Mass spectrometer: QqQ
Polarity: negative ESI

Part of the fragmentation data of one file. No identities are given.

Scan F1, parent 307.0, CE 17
177.1;100 257.0;9 78.9;9 159.1;6

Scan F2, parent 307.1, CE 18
177.1;100 78.9;10 257.1;8 159.1;7

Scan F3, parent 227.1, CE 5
177.1;100 78.9;2

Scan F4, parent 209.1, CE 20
78.9;100 159.1;6

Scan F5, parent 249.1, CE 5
199.1;100 78.8;5

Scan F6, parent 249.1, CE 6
199.1;100 78.9;14

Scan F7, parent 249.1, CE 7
199.1;100 78.9;33

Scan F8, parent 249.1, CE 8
199.1;100 78.9;73 79.3;2

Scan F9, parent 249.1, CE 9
78.9;100 199.1;67 79.3;2

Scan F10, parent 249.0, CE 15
78.9;100 199.0;3
